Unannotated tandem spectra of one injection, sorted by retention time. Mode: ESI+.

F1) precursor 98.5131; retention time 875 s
• (80.9762,18)
• (82.9984,26)
• (84.9611,25)
• (87.0050,100)
• (88.0048,48)
• (88.0257,30)
• (96.0088,69)

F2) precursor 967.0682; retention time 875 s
• (115.0292,11)
• (164.9565,8)
• (299.9297,13)
• (321.9255,7)
• (349.9637,8)
• (413.9295,8)
• (439.7601,9)
• (463.7038,7)
• (543.9521,10)
• (646.7432,11)
• (655.8130,10)
• (657.9822,7)
• (677.9860,14)
• (689.0580,8)
• (790.0313,11)
• (922.0097,100)
• (922.9990,18)
• (924.0026,8)

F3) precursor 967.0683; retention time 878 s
• (195.0866,8)
• (232.9333,8)
• (233.2107,6)
• (249.9285,6)
• (324.9196,8)
• (341.9425,6)
• (354.7412,7)
• (454.9539,9)
• (495.1967,9)
• (522.6466,6)
• (565.9908,8)
• (677.9871,13)
• (763.9021,6)
• (789.9982,13)
• (802.1918,9)
• (922.0058,100)
• (923.0444,19)
• (951.5034,7)

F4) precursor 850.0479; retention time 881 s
• (175.9954,4)
• (228.9103,10)
• (231.9158,7)
• (232.9333,5)
• (245.9372,5)
• (319.9416,4)
• (346.9607,3)
• (359.9453,6)
• (431.9387,4)
• (523.9562,4)
• (561.9716,4)
• (563.9636,6)
• (675.9650,8)
• (808.0027,100)
• (809.0009,19)
• (810.0143,4)
• (811.0156,5)
• (850.0482,13)

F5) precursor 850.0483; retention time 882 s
• (112.0780,4)
• (155.9806,4)
• (227.9252,4)
• (228.9125,4)
• (233.9895,4)
• (236.9579,8)
• (244.9169,3)
• (245.9352,12)
• (249.9013,4)
• (257.9377,5)
• (299.9291,7)
• (319.9319,5)
• (339.9453,5)
• (675.9775,4)
• (807.9013,5)
• (807.9975,100)
• (809.0035,19)
• (850.0550,13)

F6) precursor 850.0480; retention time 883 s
• (171.9635,4)
• (227.9278,6)
• (228.9104,4)
• (245.9343,7)
• (247.9294,3)
• (248.9167,7)
• (299.9250,5)
• (319.9370,7)
• (431.9486,6)
• (441.9931,4)
• (471.0239,3)
• (543.9617,6)
• (563.9606,5)
• (675.9899,5)
• (808.0005,100)
• (809.0059,21)
• (810.0145,3)
• (850.0417,11)

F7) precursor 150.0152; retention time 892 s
• (76.0917,15)
• (84.9621,100)
• (89.9430,14)
• (103.9557,6)
• (105.0198,24)
• (111.0145,14)
• (115.0770,6)
• (116.9746,17)
• (118.9691,15)
• (125.9896,15)
• (126.9968,12)
• (128.0194,14)
• (130.9671,33)
• (131.0562,12)
• (132.0059,52)
• (133.0330,13)
• (150.0167,50)

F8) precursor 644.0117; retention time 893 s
• (310.7226,13)
• (319.8470,12)
• (322.8883,8)
• (349.8882,4)
• (352.9508,10)
• (399.8540,10)
• (421.0403,7)
• (481.2192,11)
• (517.0520,8)
• (540.2542,11)
• (551.1609,8)
• (551.8011,13)
• (560.7431,10)
• (585.4223,9)
• (644.0041,100)

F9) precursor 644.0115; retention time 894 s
• (204.8977,20)
• (240.8746,9)
• (328.9355,13)
• (348.8560,9)
• (374.6593,12)
• (387.7781,8)
• (390.9182,13)
• (408.4493,9)
• (429.3886,9)
• (468.4074,12)
• (497.8369,14)
• (498.3297,10)
• (502.0584,13)
• (505.8729,8)
• (511.4321,8)
• (545.8975,10)
• (628.1342,10)
• (644.0140,100)

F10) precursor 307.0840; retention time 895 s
• (76.0397,37)
• (94.0673,24)
• (130.0495,100)
• (131.0513,22)
• (140.0174,16)
• (144.8699,17)
• (147.0042,23)
• (176.9394,31)
• (198.8673,17)
• (199.0717,19)
• (210.9480,23)
• (211.0718,19)
• (216.0486,17)
• (225.1350,17)
• (231.0460,36)
• (234.0623,17)
• (254.8688,16)
• (284.0695,21)

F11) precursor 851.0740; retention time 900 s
• (175.9850,6)
• (227.9267,9)
• (245.9387,11)
• (299.9301,14)
• (319.9316,10)
• (330.7899,5)
• (431.9429,5)
• (461.9898,7)
• (469.9687,5)
• (523.9544,7)
• (543.9586,10)
• (563.9739,12)
• (585.9763,5)
• (635.9645,5)
• (675.9816,8)
• (808.0033,100)
• (809.0085,17)
• (810.0009,5)

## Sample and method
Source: Mus musculus
Instrument: maXis 4G
Material: peripheral blood plasma
Dose: undiluted
Setting: specific-pathogen-free
Extract: methanol
Project: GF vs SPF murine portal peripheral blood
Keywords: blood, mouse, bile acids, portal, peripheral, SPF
